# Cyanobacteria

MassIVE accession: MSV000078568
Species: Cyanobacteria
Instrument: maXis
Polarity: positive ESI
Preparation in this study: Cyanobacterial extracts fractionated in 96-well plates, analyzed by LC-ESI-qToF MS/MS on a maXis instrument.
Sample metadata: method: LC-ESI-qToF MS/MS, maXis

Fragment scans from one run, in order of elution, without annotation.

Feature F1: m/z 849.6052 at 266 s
Mz 291.161 Int 44; Mz 292.165 Int 12; Mz 309.172 Int 66; Mz 310.175 Int 11; Mz 313.160 Int 8; Mz 315.189 Int 21; Mz 327.182 Int 66; Mz 328.184 Int 21; Mz 345.195 Int 8; Mz 561.375 Int 8; Mz 563.364 Int 7; Mz 579.393 Int 100; Mz 580.394 Int 38; Mz 581.402 Int 20

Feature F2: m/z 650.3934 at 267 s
Mz 168.099 Int 7; Mz 210.149 Int 34; Mz 211.149 Int 8; Mz 225.073 Int 7; Mz 241.067 Int 66; Mz 242.072 Int 9; Mz 243.084 Int 15; Mz 352.171 Int 12; Mz 368.165 Int 34; Mz 369.173 Int 9; Mz 370.178 Int 8; Mz 495.266 Int 10; Mz 648.384 Int 17; Mz 650.397 Int 100

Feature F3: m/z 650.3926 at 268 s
Mz 156.137 Int 5; Mz 210.148 Int 17; Mz 211.156 Int 6; Mz 225.072 Int 8; Mz 232.125 Int 7; Mz 241.065 Int 31; Mz 352.175 Int 10; Mz 368.166 Int 19; Mz 370.184 Int 5; Mz 479.266 Int 5; Mz 495.272 Int 11; Mz 635.399 Int 4; Mz 648.383 Int 11; Mz 650.400 Int 100

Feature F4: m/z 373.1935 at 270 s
Mz 185.129 Int 7; Mz 191.105 Int 8; Mz 193.078 Int 9; Mz 255.227 Int 8; Mz 263.090 Int 7; Mz 274.860 Int 7; Mz 275.200 Int 8; Mz 285.109 Int 10; Mz 293.209 Int 100; Mz 294.207 Int 25; Mz 295.193 Int 10; Mz 317.116 Int 7; Mz 327.172 Int 8; Mz 357.163 Int 8

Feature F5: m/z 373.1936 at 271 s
Mz 123.079 Int 9; Mz 146.999 Int 10; Mz 164.969 Int 9; Mz 181.052 Int 9; Mz 231.122 Int 9; Mz 245.083 Int 14; Mz 249.882 Int 10; Mz 291.165 Int 9; Mz 293.207 Int 100; Mz 294.211 Int 20; Mz 295.193 Int 8; Mz 309.174 Int 8; Mz 342.220 Int 10; Mz 373.194 Int 12

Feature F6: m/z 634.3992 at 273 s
Mz 158.086 Int 5; Mz 210.150 Int 14; Mz 223.060 Int 3; Mz 225.072 Int 53; Mz 226.076 Int 7; Mz 232.126 Int 5; Mz 339.195 Int 5; Mz 352.173 Int 18; Mz 353.175 Int 11; Mz 381.199 Int 3; Mz 479.271 Int 6; Mz 480.274 Int 4; Mz 632.387 Int 10; Mz 634.403 Int 100

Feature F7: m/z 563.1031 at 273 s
Mz 207.101 Int 6; Mz 232.182 Int 7; Mz 291.165 Int 8; Mz 293.208 Int 100; Mz 294.212 Int 23; Mz 299.201 Int 8; Mz 309.171 Int 12; Mz 327.191 Int 7; Mz 335.078 Int 8; Mz 377.176 Int 11; Mz 435.781 Int 7; Mz 547.383 Int 7; Mz 560.298 Int 7; Mz 563.103 Int 16

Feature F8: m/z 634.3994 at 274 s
Mz 156.140 Int 3; Mz 210.149 Int 13; Mz 211.153 Int 4; Mz 225.073 Int 32; Mz 226.076 Int 4; Mz 232.129 Int 3; Mz 339.190 Int 8; Mz 352.170 Int 15; Mz 353.179 Int 3; Mz 391.118 Int 3; Mz 446.840 Int 3; Mz 479.273 Int 6; Mz 480.271 Int 3; Mz 634.404 Int 100

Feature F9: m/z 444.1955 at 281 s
Mz 119.089 Int 7; Mz 216.076 Int 7; Mz 244.957 Int 7; Mz 257.072 Int 6; Mz 287.111 Int 6; Mz 303.125 Int 7; Mz 303.908 Int 7; Mz 304.120 Int 8; Mz 331.137 Int 7; Mz 369.166 Int 6; Mz 384.841 Int 7; Mz 398.251 Int 7; Mz 402.241 Int 6; Mz 444.197 Int 100

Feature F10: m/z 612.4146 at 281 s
Mz 100.109 Int 7; Mz 156.135 Int 7; Mz 157.084 Int 11; Mz 157.138 Int 4; Mz 185.080 Int 7; Mz 193.130 Int 4; Mz 195.104 Int 4; Mz 210.146 Int 10; Mz 284.184 Int 5; Mz 312.179 Int 100; Mz 313.182 Int 30; Mz 314.181 Int 5; Mz 325.164 Int 4; Mz 331.188 Int 4

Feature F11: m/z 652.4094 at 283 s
Mz 210.147 Int 29; Mz 225.073 Int 16; Mz 226.075 Int 13; Mz 241.068 Int 29; Mz 243.082 Int 23; Mz 368.168 Int 19; Mz 369.147 Int 13; Mz 370.177 Int 14; Mz 479.271 Int 26; Mz 480.282 Int 20; Mz 495.273 Int 20; Mz 634.404 Int 13; Mz 650.395 Int 100; Mz 652.413 Int 36

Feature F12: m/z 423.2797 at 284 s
Mz 108.019 Int 1; Mz 141.052 Int 1; Mz 142.088 Int 2; Mz 198.135 Int 1; Mz 212.118 Int 1; Mz 309.201 Int 1; Mz 311.204 Int 1; Mz 317.904 Int 1; Mz 322.115 Int 1; Mz 323.230 Int 11; Mz 324.235 Int 2; Mz 355.068 Int 1; Mz 421.252 Int 1; Mz 423.283 Int 100

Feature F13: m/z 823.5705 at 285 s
Mz 163.098 Int 2; Mz 284.214 Int 2; Mz 315.198 Int 2; Mz 323.230 Int 11; Mz 324.239 Int 4; Mz 423.282 Int 100; Mz 424.287 Int 26; Mz 425.291 Int 5

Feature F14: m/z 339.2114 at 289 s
Mz 121.063 Int 6; Mz 123.117 Int 3; Mz 151.110 Int 3; Mz 194.130 Int 11; Mz 195.131 Int 4; Mz 235.130 Int 100; Mz 236.131 Int 12; Mz 291.191 Int 35; Mz 292.194 Int 5; Mz 309.203 Int 9; Mz 319.260 Int 3; Mz 323.284 Int 4; Mz 337.270 Int 6; Mz 339.212 Int 23

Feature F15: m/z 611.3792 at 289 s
Mz 227.095 Int 20; Mz 229.078 Int 21; Mz 239.094 Int 84; Mz 257.104 Int 87; Mz 258.109 Int 21; Mz 271.120 Int 21; Mz 275.116 Int 81; Mz 307.156 Int 57; Mz 312.180 Int 58; Mz 313.185 Int 17; Mz 325.167 Int 100; Mz 326.171 Int 28; Mz 343.176 Int 59; Mz 344.183 Int 26

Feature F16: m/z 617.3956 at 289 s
Mz 159.037 Int 6; Mz 173.056 Int 6; Mz 210.149 Int 5; Mz 216.108 Int 8; Mz 217.120 Int 5; Mz 231.093 Int 6; Mz 245.109 Int 5; Mz 257.111 Int 9; Mz 279.109 Int 5; Mz 313.174 Int 18; Mz 331.184 Int 100; Mz 332.189 Int 14; Mz 333.187 Int 6; Mz 372.213 Int 5

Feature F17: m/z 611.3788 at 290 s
Mz 239.093 Int 94; Mz 240.096 Int 27; Mz 257.104 Int 62; Mz 258.107 Int 19; Mz 275.116 Int 100; Mz 276.122 Int 22; Mz 307.155 Int 49; Mz 312.176 Int 37; Mz 313.181 Int 17; Mz 325.168 Int 89; Mz 326.171 Int 27; Mz 340.214 Int 18; Mz 343.179 Int 82; Mz 508.297 Int 17

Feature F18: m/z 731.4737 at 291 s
Mz 187.072 Int 7; Mz 290.147 Int 6; Mz 313.169 Int 9; Mz 323.231 Int 20; Mz 331.187 Int 9; Mz 332.189 Int 8; Mz 422.910 Int 5; Mz 423.282 Int 100; Mz 424.284 Int 19; Mz 425.278 Int 7; Mz 444.235 Int 8; Mz 446.112 Int 6; Mz 446.265 Int 5; Mz 731.475 Int 12

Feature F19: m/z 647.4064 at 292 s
Mz 210.149 Int 9; Mz 216.107 Int 8; Mz 228.162 Int 8; Mz 243.157 Int 8; Mz 245.114 Int 14; Mz 257.111 Int 51; Mz 258.115 Int 11; Mz 313.172 Int 25; Mz 314.175 Int 11; Mz 331.184 Int 100; Mz 332.187 Int 22; Mz 361.193 Int 25; Mz 368.166 Int 9; Mz 423.284 Int 8

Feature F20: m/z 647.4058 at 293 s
Mz 216.110 Int 6; Mz 231.099 Int 5; Mz 241.067 Int 7; Mz 245.113 Int 12; Mz 257.111 Int 29; Mz 258.116 Int 7; Mz 313.173 Int 12; Mz 314.179 Int 5; Mz 315.190 Int 6; Mz 331.186 Int 100; Mz 332.188 Int 19; Mz 361.196 Int 23; Mz 362.200 Int 10; Mz 368.165 Int 7

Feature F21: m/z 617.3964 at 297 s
Mz 173.054 Int 3; Mz 245.111 Int 5; Mz 257.112 Int 14; Mz 258.114 Int 3; Mz 313.174 Int 7; Mz 331.185 Int 100; Mz 332.188 Int 20; Mz 333.193 Int 2

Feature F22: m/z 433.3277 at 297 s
Mz 133.102 Int 9; Mz 137.094 Int 15; Mz 147.115 Int 8; Mz 157.101 Int 13; Mz 161.132 Int 10; Mz 235.205 Int 17; Mz 279.241 Int 9; Mz 283.219 Int 8; Mz 301.149 Int 9; Mz 397.321 Int 16; Mz 410.208 Int 9; Mz 417.337 Int 48; Mz 418.344 Int 11; Mz 433.333 Int 100

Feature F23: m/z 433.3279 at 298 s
Mz 95.084 Int 10; Mz 111.079 Int 6; Mz 173.130 Int 6; Mz 183.138 Int 5; Mz 251.195 Int 5; Mz 291.239 Int 6; Mz 319.261 Int 6; Mz 397.310 Int 11; Mz 399.325 Int 9; Mz 415.314 Int 8; Mz 416.328 Int 9; Mz 417.333 Int 26; Mz 419.344 Int 5; Mz 433.331 Int 100

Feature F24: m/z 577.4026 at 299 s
Mz 195.100 Int 2; Mz 222.122 Int 2; Mz 235.129 Int 19; Mz 236.137 Int 3; Mz 251.124 Int 3; Mz 252.130 Int 3; Mz 289.140 Int 2; Mz 291.193 Int 100; Mz 292.195 Int 23; Mz 293.204 Int 7; Mz 294.210 Int 3; Mz 309.204 Int 14; Mz 310.208 Int 6; Mz 503.337 Int 2

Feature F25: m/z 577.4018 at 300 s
Mz 235.129 Int 14; Mz 236.135 Int 2; Mz 251.125 Int 3; Mz 291.192 Int 100; Mz 292.195 Int 16; Mz 293.205 Int 7; Mz 309.202 Int 16; Mz 310.207 Int 4; Mz 343.178 Int 3; Mz 577.407 Int 2

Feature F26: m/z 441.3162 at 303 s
Mz 109.100 Int 19; Mz 155.105 Int 20; Mz 169.121 Int 13; Mz 205.192 Int 20; Mz 216.184 Int 13; Mz 235.202 Int 28; Mz 251.199 Int 100; Mz 252.202 Int 32; Mz 269.208 Int 66; Mz 343.172 Int 14; Mz 421.330 Int 14; Mz 422.336 Int 15; Mz 423.312 Int 13; Mz 441.317 Int 62

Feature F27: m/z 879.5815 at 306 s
Mz 213.096 Int 23; Mz 291.179 Int 32; Mz 307.158 Int 51; Mz 313.175 Int 100; Mz 325.168 Int 81; Mz 326.171 Int 23; Mz 327.202 Int 25; Mz 343.179 Int 67; Mz 479.263 Int 28; Mz 480.266 Int 30; Mz 575.362 Int 25; Mz 593.374 Int 99; Mz 594.374 Int 38; Mz 599.385 Int 26

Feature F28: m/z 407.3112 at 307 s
Mz 44.971 Int 9; Mz 171.112 Int 9; Mz 193.171 Int 9; Mz 207.099 Int 29; Mz 229.077 Int 16; Mz 263.197 Int 9; Mz 309.203 Int 100; Mz 310.206 Int 21; Mz 310.249 Int 12; Mz 343.175 Int 9; Mz 371.296 Int 9; Mz 389.317 Int 10; Mz 405.299 Int 11; Mz 407.315 Int 18

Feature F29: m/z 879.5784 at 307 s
Mz 211.064 Int 23; Mz 229.076 Int 22; Mz 291.180 Int 21; Mz 307.155 Int 41; Mz 309.190 Int 22; Mz 313.175 Int 40; Mz 325.167 Int 100; Mz 327.203 Int 38; Mz 331.185 Int 27; Mz 343.178 Int 99; Mz 479.268 Int 35; Mz 507.297 Int 19; Mz 593.375 Int 75; Mz 594.375 Int 42

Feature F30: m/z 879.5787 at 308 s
Mz 307.157 Int 45; Mz 309.190 Int 31; Mz 313.173 Int 76; Mz 325.168 Int 49; Mz 326.170 Int 25; Mz 327.203 Int 31; Mz 331.181 Int 36; Mz 343.178 Int 54; Mz 367.195 Int 45; Mz 463.287 Int 24; Mz 479.266 Int 41; Mz 575.360 Int 32; Mz 593.370 Int 100; Mz 594.373 Int 38

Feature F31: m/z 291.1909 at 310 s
Mz 109.104 Int 2; Mz 156.108 Int 5; Mz 193.210 Int 2; Mz 211.062 Int 3; Mz 217.191 Int 2; Mz 229.074 Int 6; Mz 231.173 Int 2; Mz 233.088 Int 6; Mz 247.086 Int 3; Mz 247.199 Int 2; Mz 265.884 Int 3; Mz 275.199 Int 2; Mz 289.153 Int 62; Mz 291.192 Int 100

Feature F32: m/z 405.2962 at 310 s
Mz 105.074 Int 9; Mz 146.108 Int 9; Mz 193.058 Int 9; Mz 200.162 Int 12; Mz 201.168 Int 12; Mz 207.100 Int 10; Mz 217.194 Int 8; Mz 229.078 Int 12; Mz 309.206 Int 100; Mz 309.251 Int 14; Mz 325.168 Int 20; Mz 343.188 Int 9; Mz 387.285 Int 12; Mz 405.297 Int 40

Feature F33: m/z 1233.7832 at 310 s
Mz 203.068 Int 15; Mz 229.081 Int 14; Mz 309.200 Int 19; Mz 313.175 Int 56; Mz 315.195 Int 24; Mz 529.233 Int 11; Mz 544.273 Int 28; Mz 545.268 Int 28; Mz 576.263 Int 20; Mz 629.363 Int 14; Mz 661.361 Int 100; Mz 662.358 Int 23; Mz 947.576 Int 76; Mz 948.581 Int 43

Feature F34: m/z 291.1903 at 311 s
Mz 133.102 Int 6; Mz 140.105 Int 4; Mz 173.128 Int 4; Mz 197.072 Int 4; Mz 201.862 Int 4; Mz 219.094 Int 5; Mz 228.139 Int 4; Mz 229.075 Int 5; Mz 233.092 Int 6; Mz 234.182 Int 4; Mz 276.205 Int 5; Mz 279.157 Int 5; Mz 289.153 Int 42; Mz 291.193 Int 100

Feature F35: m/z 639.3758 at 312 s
Mz 210.151 Int 13; Mz 239.095 Int 13; Mz 313.177 Int 9; Mz 331.187 Int 10; Mz 353.165 Int 10; Mz 355.181 Int 15; Mz 365.154 Int 18; Mz 378.198 Int 10; Mz 383.165 Int 14; Mz 465.282 Int 9; Mz 635.387 Int 10; Mz 636.402 Int 17; Mz 637.367 Int 100; Mz 639.376 Int 23

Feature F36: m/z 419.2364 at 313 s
Mz 165.094 Int 16; Mz 177.102 Int 14; Mz 207.100 Int 32; Mz 219.099 Int 15; Mz 245.109 Int 13; Mz 251.177 Int 12; Mz 291.111 Int 12; Mz 309.205 Int 100; Mz 323.235 Int 40; Mz 331.144 Int 19; Mz 377.227 Int 15; Mz 397.215 Int 16; Mz 405.295 Int 17; Mz 419.237 Int 18

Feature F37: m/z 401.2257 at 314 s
Mz 100.110 Int 10; Mz 198.999 Int 7; Mz 200.164 Int 19; Mz 228.161 Int 100; Mz 229.159 Int 19; Mz 243.070 Int 7; Mz 245.105 Int 7; Mz 274.153 Int 11; Mz 275.165 Int 7; Mz 301.001 Int 7; Mz 307.155 Int 8; Mz 357.205 Int 9; Mz 362.684 Int 7; Mz 398.264 Int 6

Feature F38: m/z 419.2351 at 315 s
Mz 142.087 Int 26; Mz 148.097 Int 24; Mz 149.023 Int 30; Mz 154.051 Int 23; Mz 168.023 Int 24; Mz 203.091 Int 26; Mz 228.109 Int 27; Mz 234.121 Int 24; Mz 235.125 Int 39; Mz 309.201 Int 100; Mz 315.163 Int 26; Mz 323.225 Int 40; Mz 397.218 Int 36; Mz 399.225 Int 25

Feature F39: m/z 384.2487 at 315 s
Mz 148.087 Int 6; Mz 149.090 Int 9; Mz 207.098 Int 8; Mz 235.130 Int 13; Mz 249.146 Int 6; Mz 268.033 Int 6; Mz 277.765 Int 5; Mz 291.190 Int 7; Mz 292.197 Int 6; Mz 309.203 Int 100; Mz 310.206 Int 12; Mz 325.168 Int 7; Mz 327.075 Int 5; Mz 366.229 Int 7

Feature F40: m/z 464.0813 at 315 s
Mz 200.137 Int 10; Mz 221.052 Int 21; Mz 257.113 Int 12; Mz 311.158 Int 12; Mz 390.142 Int 15; Mz 425.752 Int 10; Mz 426.111 Int 100; Mz 427.109 Int 24; Mz 427.161 Int 10; Mz 428.108 Int 34; Mz 429.107 Int 22; Mz 462.085 Int 27; Mz 462.247 Int 40; Mz 464.088 Int 21

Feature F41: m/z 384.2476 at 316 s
Mz 98.982 Int 8; Mz 121.061 Int 7; Mz 207.098 Int 11; Mz 225.071 Int 7; Mz 226.213 Int 6; Mz 231.070 Int 6; Mz 235.131 Int 11; Mz 252.118 Int 8; Mz 274.079 Int 6; Mz 291.192 Int 9; Mz 309.202 Int 100; Mz 310.202 Int 14; Mz 325.698 Int 8; Mz 380.931 Int 7

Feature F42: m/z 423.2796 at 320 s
Mz 106.134 Int 3; Mz 151.042 Int 3; Mz 184.040 Int 4; Mz 193.083 Int 3; Mz 212.069 Int 6; Mz 247.174 Int 3; Mz 257.097 Int 3; Mz 309.203 Int 7; Mz 310.212 Int 7; Mz 323.228 Int 16; Mz 324.234 Int 4; Mz 378.840 Int 3; Mz 401.168 Int 3; Mz 423.281 Int 100

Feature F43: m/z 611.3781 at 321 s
Mz 100.112 Int 18; Mz 155.069 Int 43; Mz 156.137 Int 31; Mz 210.148 Int 57; Mz 211.063 Int 26; Mz 239.093 Int 22; Mz 257.107 Int 25; Mz 275.115 Int 19; Mz 301.249 Int 19; Mz 307.159 Int 23; Mz 310.163 Int 100; Mz 311.171 Int 19; Mz 325.168 Int 52; Mz 343.176 Int 25

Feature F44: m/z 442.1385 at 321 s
Mz 95.084 Int 6; Mz 166.033 Int 10; Mz 183.023 Int 6; Mz 198.051 Int 6; Mz 220.037 Int 8; Mz 234.056 Int 14; Mz 291.077 Int 6; Mz 341.183 Int 5; Mz 364.046 Int 5; Mz 406.163 Int 35; Mz 407.169 Int 14; Mz 408.169 Int 12; Mz 425.131 Int 6; Mz 442.141 Int 100

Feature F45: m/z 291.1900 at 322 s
Mz 109.101 Int 4; Mz 140.959 Int 4; Mz 155.117 Int 6; Mz 169.025 Int 4; Mz 211.024 Int 4; Mz 211.061 Int 4; Mz 212.060 Int 4; Mz 229.147 Int 4; Mz 258.132 Int 4; Mz 273.210 Int 4; Mz 275.202 Int 4; Mz 277.135 Int 4; Mz 289.155 Int 10; Mz 291.192 Int 100

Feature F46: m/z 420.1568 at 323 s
Mz 109.145 Int 13; Mz 166.031 Int 64; Mz 168.029 Int 21; Mz 184.044 Int 62; Mz 185.044 Int 18; Mz 207.100 Int 23; Mz 208.097 Int 13; Mz 212.075 Int 100; Mz 213.080 Int 19; Mz 234.121 Int 16; Mz 278.183 Int 15; Mz 309.201 Int 59; Mz 323.229 Int 45; Mz 420.161 Int 33

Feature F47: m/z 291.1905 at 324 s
Mz 55.026 Int 6; Mz 183.134 Int 6; Mz 187.957 Int 5; Mz 189.022 Int 5; Mz 203.156 Int 6; Mz 219.068 Int 5; Mz 229.077 Int 5; Mz 233.169 Int 6; Mz 267.994 Int 6; Mz 272.115 Int 7; Mz 289.150 Int 17; Mz 289.192 Int 10; Mz 289.270 Int 5; Mz 291.192 Int 100

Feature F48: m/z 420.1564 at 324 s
Mz 166.034 Int 74; Mz 184.042 Int 75; Mz 185.043 Int 13; Mz 186.049 Int 12; Mz 212.073 Int 100; Mz 213.078 Int 18; Mz 219.100 Int 13; Mz 230.089 Int 16; Mz 233.111 Int 17; Mz 264.140 Int 12; Mz 309.203 Int 18; Mz 323.225 Int 46; Mz 369.282 Int 12; Mz 420.155 Int 38

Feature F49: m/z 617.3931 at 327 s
Mz 136.094 Int 9; Mz 150.097 Int 11; Mz 181.106 Int 9; Mz 208.956 Int 10; Mz 210.147 Int 19; Mz 229.080 Int 22; Mz 245.120 Int 10; Mz 257.109 Int 34; Mz 309.199 Int 13; Mz 313.172 Int 20; Mz 331.185 Int 100; Mz 332.189 Int 17; Mz 366.166 Int 10; Mz 421.155 Int 14

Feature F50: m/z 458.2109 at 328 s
Mz 151.113 Int 4; Mz 160.987 Int 4; Mz 182.077 Int 4; Mz 257.110 Int 5; Mz 265.125 Int 4; Mz 284.966 Int 3; Mz 301.194 Int 4; Mz 308.167 Int 4; Mz 373.221 Int 4; Mz 387.035 Int 3; Mz 426.002 Int 4; Mz 437.174 Int 3; Mz 455.303 Int 3; Mz 458.215 Int 100

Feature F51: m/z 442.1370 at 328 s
Mz 166.035 Int 8; Mz 173.133 Int 9; Mz 184.045 Int 7; Mz 220.032 Int 8; Mz 234.056 Int 12; Mz 251.190 Int 7; Mz 253.070 Int 9; Mz 282.185 Int 7; Mz 331.203 Int 9; Mz 366.202 Int 8; Mz 406.162 Int 46; Mz 407.165 Int 11; Mz 440.128 Int 62; Mz 442.141 Int 100

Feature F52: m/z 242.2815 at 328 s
Mz 133.065 Int 7; Mz 146.830 Int 6; Mz 155.103 Int 7; Mz 186.152 Int 9; Mz 187.060 Int 7; Mz 195.065 Int 9; Mz 199.069 Int 10; Mz 242.281 Int 100

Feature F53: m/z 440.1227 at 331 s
Mz 128.104 Int 6; Mz 156.100 Int 8; Mz 193.077 Int 5; Mz 200.879 Int 5; Mz 220.041 Int 5; Mz 229.075 Int 5; Mz 236.077 Int 4; Mz 241.104 Int 5; Mz 263.239 Int 5; Mz 387.948 Int 5; Mz 437.298 Int 15; Mz 438.248 Int 5; Mz 438.300 Int 7; Mz 440.126 Int 100

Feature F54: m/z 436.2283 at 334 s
Mz 114.086 Int 9; Mz 128.059 Int 6; Mz 128.105 Int 76; Mz 131.048 Int 11; Mz 156.101 Int 100; Mz 163.068 Int 6; Mz 175.113 Int 7; Mz 195.791 Int 7; Mz 256.153 Int 36; Mz 257.157 Int 10; Mz 367.158 Int 8; Mz 408.236 Int 20; Mz 409.243 Int 7; Mz 436.232 Int 10

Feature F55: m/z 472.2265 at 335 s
Mz 143.087 Int 2; Mz 172.126 Int 2; Mz 175.146 Int 2; Mz 192.100 Int 7; Mz 193.102 Int 2; Mz 271.092 Int 2; Mz 310.130 Int 2; Mz 320.963 Int 2; Mz 372.460 Int 3; Mz 373.155 Int 2; Mz 402.209 Int 2; Mz 424.135 Int 2; Mz 434.262 Int 2; Mz 472.229 Int 100

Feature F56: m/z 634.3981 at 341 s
Mz 210.146 Int 31; Mz 223.050 Int 21; Mz 225.072 Int 67; Mz 233.145 Int 12; Mz 250.137 Int 10; Mz 304.131 Int 12; Mz 331.188 Int 12; Mz 350.171 Int 14; Mz 352.174 Int 14; Mz 353.167 Int 14; Mz 365.240 Int 12; Mz 423.294 Int 10; Mz 632.386 Int 39; Mz 634.404 Int 100

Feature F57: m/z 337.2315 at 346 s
Mz 135.077 Int 20; Mz 138.961 Int 8; Mz 206.128 Int 39; Mz 207.096 Int 17; Mz 207.129 Int 8; Mz 235.128 Int 11; Mz 247.128 Int 11; Mz 276.159 Int 8; Mz 292.895 Int 9; Mz 296.149 Int 11; Mz 320.165 Int 9; Mz 335.155 Int 14; Mz 335.212 Int 11; Mz 337.234 Int 100

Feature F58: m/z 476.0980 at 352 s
Mz 168.027 Int 6; Mz 186.049 Int 7; Mz 234.060 Int 7; Mz 235.060 Int 13; Mz 309.108 Int 8; Mz 310.190 Int 7; Mz 393.034 Int 7; Mz 405.221 Int 8; Mz 440.127 Int 100; Mz 441.132 Int 33; Mz 442.127 Int 35; Mz 443.123 Int 8; Mz 455.138 Int 6; Mz 474.186 Int 11

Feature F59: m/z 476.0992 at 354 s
Mz 220.038 Int 3; Mz 234.054 Int 8; Mz 252.063 Int 4; Mz 440.127 Int 100; Mz 441.130 Int 21; Mz 442.122 Int 34; Mz 443.129 Int 7; Mz 474.186 Int 4; Mz 476.103 Int 36

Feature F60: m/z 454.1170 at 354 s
Mz 107.080 Int 6; Mz 116.991 Int 5; Mz 166.031 Int 44; Mz 184.042 Int 87; Mz 185.047 Int 6; Mz 212.073 Int 100; Mz 213.074 Int 18; Mz 214.073 Int 6; Mz 230.079 Int 6; Mz 267.812 Int 6; Mz 369.214 Int 6; Mz 405.153 Int 7; Mz 428.133 Int 6; Mz 454.120 Int 6

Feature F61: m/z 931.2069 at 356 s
Mz 231.110 Int 4; Mz 386.659 Int 5; Mz 440.124 Int 100; Mz 441.129 Int 33; Mz 442.127 Int 67; Mz 443.127 Int 20; Mz 476.103 Int 99; Mz 477.104 Int 25; Mz 478.100 Int 61; Mz 479.110 Int 21; Mz 480.097 Int 20; Mz 481.106 Int 6; Mz 482.110 Int 5; Mz 805.057 Int 4

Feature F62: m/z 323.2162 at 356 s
Mz 169.103 Int 7; Mz 180.180 Int 8; Mz 182.130 Int 8; Mz 207.097 Int 100; Mz 207.136 Int 8; Mz 208.098 Int 10; Mz 223.098 Int 7; Mz 238.218 Int 8; Mz 278.917 Int 7; Mz 305.211 Int 11; Mz 307.161 Int 13; Mz 321.168 Int 8; Mz 321.235 Int 26; Mz 323.218 Int 40

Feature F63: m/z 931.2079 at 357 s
Mz 202.867 Int 4; Mz 278.200 Int 3; Mz 440.125 Int 100; Mz 441.129 Int 34; Mz 442.123 Int 50; Mz 443.131 Int 13; Mz 449.073 Int 3; Mz 476.103 Int 71; Mz 477.106 Int 19; Mz 478.099 Int 71; Mz 479.104 Int 20; Mz 480.096 Int 16; Mz 481.103 Int 4; Mz 871.439 Int 3

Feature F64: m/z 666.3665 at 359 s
Mz 146.112 Int 7; Mz 210.155 Int 6; Mz 226.962 Int 6; Mz 232.126 Int 6; Mz 246.108 Int 7; Mz 281.199 Int 8; Mz 284.073 Int 7; Mz 325.170 Int 7; Mz 383.281 Int 10; Mz 405.282 Int 12; Mz 519.842 Int 7; Mz 529.315 Int 9; Mz 561.850 Int 7; Mz 666.372 Int 100

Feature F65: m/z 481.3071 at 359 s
Mz 184.040 Int 10; Mz 207.102 Int 8; Mz 235.129 Int 18; Mz 236.057 Int 8; Mz 251.123 Int 9; Mz 292.202 Int 13; Mz 404.161 Int 8; Mz 440.133 Int 22; Mz 441.122 Int 16; Mz 442.122 Int 100; Mz 443.131 Int 30; Mz 444.121 Int 13; Mz 478.103 Int 29; Mz 479.104 Int 22

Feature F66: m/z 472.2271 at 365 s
Mz 226.081 Int 7; Mz 232.128 Int 7; Mz 234.052 Int 9; Mz 235.069 Int 8; Mz 247.177 Int 6; Mz 296.142 Int 9; Mz 372.161 Int 6; Mz 385.166 Int 7; Mz 386.875 Int 6; Mz 393.148 Int 7; Mz 406.071 Int 7; Mz 424.890 Int 7; Mz 440.126 Int 27; Mz 472.228 Int 100

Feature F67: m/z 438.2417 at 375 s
Mz 155.061 Int 7; Mz 168.095 Int 7; Mz 195.121 Int 10; Mz 220.931 Int 8; Mz 231.104 Int 10; Mz 232.022 Int 9; Mz 323.919 Int 10; Mz 344.958 Int 7; Mz 351.719 Int 11; Mz 371.163 Int 8; Mz 390.855 Int 7; Mz 391.225 Int 7; Mz 435.279 Int 8; Mz 438.245 Int 100

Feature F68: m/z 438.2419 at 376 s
Mz 166.032 Int 4; Mz 183.856 Int 4; Mz 186.911 Int 6; Mz 213.050 Int 4; Mz 232.131 Int 5; Mz 233.151 Int 4; Mz 245.114 Int 4; Mz 283.089 Int 4; Mz 311.176 Int 4; Mz 335.192 Int 4; Mz 406.187 Int 4; Mz 413.185 Int 5; Mz 430.141 Int 4; Mz 438.245 Int 100

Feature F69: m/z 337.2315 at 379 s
Mz 97.031 Int 7; Mz 121.060 Int 18; Mz 123.046 Int 9; Mz 149.092 Int 85; Mz 167.098 Int 11; Mz 194.124 Int 10; Mz 222.150 Int 10; Mz 263.162 Int 25; Mz 264.164 Int 9; Mz 284.016 Int 7; Mz 292.234 Int 9; Mz 319.221 Int 23; Mz 335.221 Int 8; Mz 337.235 Int 100

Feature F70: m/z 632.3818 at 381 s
Mz 168.094 Int 14; Mz 214.216 Int 12; Mz 239.049 Int 14; Mz 249.124 Int 11; Mz 250.143 Int 14; Mz 260.125 Int 15; Mz 268.151 Int 14; Mz 319.225 Int 10; Mz 376.170 Int 25; Mz 378.186 Int 11; Mz 488.267 Int 13; Mz 519.343 Int 12; Mz 630.368 Int 24; Mz 632.385 Int 100

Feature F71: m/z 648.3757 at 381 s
Mz 149.089 Int 13; Mz 210.146 Int 14; Mz 222.105 Int 14; Mz 239.051 Int 17; Mz 250.142 Int 16; Mz 263.159 Int 18; Mz 306.213 Int 13; Mz 337.236 Int 59; Mz 338.236 Int 13; Mz 462.299 Int 12; Mz 630.378 Int 20; Mz 631.374 Int 19; Mz 646.328 Int 12; Mz 648.381 Int 100

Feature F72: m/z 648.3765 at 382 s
Mz 141.052 Int 6; Mz 168.099 Int 5; Mz 210.147 Int 6; Mz 223.057 Int 5; Mz 232.126 Int 6; Mz 235.128 Int 6; Mz 250.142 Int 11; Mz 264.158 Int 5; Mz 337.232 Int 14; Mz 338.240 Int 7; Mz 376.165 Int 8; Mz 630.369 Int 5; Mz 646.351 Int 9; Mz 648.381 Int 100

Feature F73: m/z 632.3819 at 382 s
Mz 182.149 Int 22; Mz 210.148 Int 31; Mz 239.052 Int 22; Mz 250.139 Int 22; Mz 253.068 Int 15; Mz 260.125 Int 16; Mz 261.131 Int 16; Mz 366.153 Int 11; Mz 377.173 Int 11; Mz 493.251 Int 11; Mz 493.291 Int 13; Mz 553.104 Int 12; Mz 630.372 Int 93; Mz 632.387 Int 100

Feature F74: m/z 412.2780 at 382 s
Mz 143.099 Int 11; Mz 145.106 Int 10; Mz 198.087 Int 29; Mz 212.102 Int 11; Mz 235.128 Int 14; Mz 255.167 Int 11; Mz 296.200 Int 11; Mz 297.207 Int 11; Mz 312.188 Int 21; Mz 337.232 Int 38; Mz 338.211 Int 10; Mz 362.953 Int 10; Mz 373.186 Int 10; Mz 412.281 Int 100

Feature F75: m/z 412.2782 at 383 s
Mz 185.081 Int 27; Mz 198.089 Int 22; Mz 201.071 Int 7; Mz 235.126 Int 8; Mz 240.131 Int 8; Mz 296.189 Int 9; Mz 297.204 Int 20; Mz 312.187 Int 18; Mz 326.207 Int 9; Mz 329.193 Int 9; Mz 337.231 Int 32; Mz 394.123 Int 7; Mz 394.269 Int 13; Mz 412.280 Int 100

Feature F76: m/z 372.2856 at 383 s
Mz 103.055 Int 10; Mz 105.069 Int 28; Mz 121.100 Int 8; Mz 122.095 Int 53; Mz 167.144 Int 11; Mz 188.145 Int 9; Mz 256.029 Int 10; Mz 286.216 Int 15; Mz 288.225 Int 12; Mz 303.212 Int 9; Mz 304.225 Int 13; Mz 333.143 Int 9; Mz 342.272 Int 9; Mz 372.291 Int 100

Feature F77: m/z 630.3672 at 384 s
Mz 98.107 Int 11; Mz 100.110 Int 11; Mz 138.124 Int 12; Mz 182.156 Int 17; Mz 210.148 Int 39; Mz 223.057 Int 15; Mz 237.106 Int 13; Mz 239.052 Int 18; Mz 268.149 Int 21; Mz 324.198 Int 11; Mz 366.156 Int 12; Mz 377.235 Int 11; Mz 424.900 Int 13; Mz 630.371 Int 100

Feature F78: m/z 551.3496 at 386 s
Mz 100.110 Int 2; Mz 113.053 Int 3; Mz 215.086 Int 2; Mz 226.962 Int 3; Mz 244.080 Int 2; Mz 264.915 Int 2; Mz 266.011 Int 3; Mz 300.912 Int 3; Mz 303.101 Int 3; Mz 398.916 Int 3; Mz 425.209 Int 4; Mz 464.910 Int 2; Mz 465.242 Int 3; Mz 551.355 Int 100

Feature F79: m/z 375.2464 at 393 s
Mz 151.100 Int 9; Mz 166.098 Int 10; Mz 218.181 Int 8; Mz 234.187 Int 9; Mz 261.214 Int 8; Mz 304.223 Int 50; Mz 305.228 Int 8; Mz 309.149 Int 8; Mz 318.723 Int 9; Mz 335.191 Int 8; Mz 360.284 Int 10; Mz 372.293 Int 9; Mz 373.291 Int 17; Mz 375.249 Int 100

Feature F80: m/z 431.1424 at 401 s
Mz 175.016 Int 9; Mz 217.061 Int 9; Mz 226.949 Int 9; Mz 271.096 Int 8; Mz 280.086 Int 7; Mz 325.016 Int 7; Mz 355.256 Int 7; Mz 375.177 Int 7; Mz 388.098 Int 9; Mz 397.105 Int 10; Mz 429.313 Int 8; Mz 431.146 Int 100

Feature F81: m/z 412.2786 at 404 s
Mz 127.073 Int 70; Mz 133.086 Int 87; Mz 190.023 Int 87; Mz 221.129 Int 80; Mz 224.904 Int 88; Mz 270.179 Int 72; Mz 284.158 Int 73; Mz 295.040 Int 78; Mz 315.212 Int 75; Mz 365.247 Int 98; Mz 370.182 Int 70; Mz 394.266 Int 70; Mz 395.365 Int 80; Mz 409.773 Int 100

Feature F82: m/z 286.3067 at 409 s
Mz 123.115 Int 5; Mz 147.125 Int 6; Mz 197.013 Int 5; Mz 203.139 Int 5; Mz 223.872 Int 5; Mz 225.220 Int 36; Mz 226.225 Int 6; Mz 227.224 Int 5; Mz 247.898 Int 6; Mz 262.071 Int 6; Mz 284.164 Int 6; Mz 284.259 Int 46; Mz 284.299 Int 5; Mz 286.309 Int 100

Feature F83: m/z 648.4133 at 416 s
Mz 210.152 Int 8; Mz 238.104 Int 6; Mz 262.140 Int 14; Mz 294.163 Int 8; Mz 349.175 Int 12; Mz 362.197 Int 33; Mz 363.194 Int 6; Mz 367.186 Int 5; Mz 394.219 Int 17; Mz 395.225 Int 6; Mz 521.317 Int 8; Mz 523.320 Int 5; Mz 645.405 Int 6; Mz 648.420 Int 100

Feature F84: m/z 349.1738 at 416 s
Mz 137.134 Int 6; Mz 171.125 Int 6; Mz 179.102 Int 5; Mz 228.100 Int 8; Mz 228.160 Int 7; Mz 249.146 Int 6; Mz 270.317 Int 5; Mz 301.170 Int 6; Mz 305.197 Int 7; Mz 309.192 Int 5; Mz 347.139 Int 7; Mz 347.254 Int 10; Mz 349.177 Int 100

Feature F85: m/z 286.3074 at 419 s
Mz 141.090 Int 7; Mz 220.944 Int 9; Mz 257.104 Int 5; Mz 284.181 Int 8; Mz 284.290 Int 11; Mz 286.310 Int 100

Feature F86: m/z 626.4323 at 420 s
Mz 210.149 Int 100; Mz 211.150 Int 18; Mz 212.153 Int 14; Mz 239.053 Int 7; Mz 326.194 Int 7; Mz 362.931 Int 7; Mz 385.174 Int 7; Mz 399.181 Int 12; Mz 400.183 Int 12; Mz 492.878 Int 10; Mz 511.153 Int 9; Mz 552.796 Int 7; Mz 594.413 Int 9; Mz 595.414 Int 8

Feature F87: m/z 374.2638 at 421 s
Mz 97.064 Int 49; Mz 137.066 Int 16; Mz 197.119 Int 45; Mz 207.113 Int 19; Mz 268.291 Int 17; Mz 277.174 Int 13; Mz 330.203 Int 17; Mz 333.706 Int 26; Mz 349.174 Int 17; Mz 354.366 Int 14; Mz 372.277 Int 20; Mz 374.268 Int 100

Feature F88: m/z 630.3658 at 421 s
Mz 158.969 Int 15; Mz 162.958 Int 12; Mz 183.163 Int 10; Mz 196.126 Int 9; Mz 210.148 Int 47; Mz 226.953 Int 9; Mz 277.182 Int 9; Mz 366.150 Int 22; Mz 493.269 Int 10; Mz 496.818 Int 9; Mz 503.282 Int 9; Mz 505.310 Int 12; Mz 595.421 Int 11; Mz 630.371 Int 100

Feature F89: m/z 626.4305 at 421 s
Mz 73.020 Int 10; Mz 196.132 Int 13; Mz 210.149 Int 100; Mz 211.150 Int 15; Mz 239.053 Int 12; Mz 254.176 Int 10; Mz 264.160 Int 9; Mz 270.313 Int 9; Mz 366.152 Int 16; Mz 380.163 Int 10; Mz 399.170 Int 18; Mz 424.896 Int 13; Mz 494.271 Int 10; Mz 594.418 Int 12

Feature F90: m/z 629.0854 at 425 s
Mz 193.985 Int 7; Mz 210.148 Int 15; Mz 232.132 Int 7; Mz 239.047 Int 10; Mz 349.181 Int 8; Mz 366.148 Int 8; Mz 376.170 Int 8; Mz 382.048 Int 10; Mz 394.074 Int 8; Mz 422.115 Int 52; Mz 423.117 Int 15; Mz 424.110 Int 18; Mz 593.113 Int 28; Mz 629.090 Int 100

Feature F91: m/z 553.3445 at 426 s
Mz 158.963 Int 11; Mz 263.125 Int 11; Mz 268.163 Int 11; Mz 288.857 Int 10; Mz 418.884 Int 11; Mz 429.232 Int 22; Mz 465.294 Int 67; Mz 466.300 Int 46; Mz 487.194 Int 11; Mz 509.314 Int 24; Mz 510.317 Int 27; Mz 551.270 Int 17; Mz 551.357 Int 40; Mz 553.347 Int 100
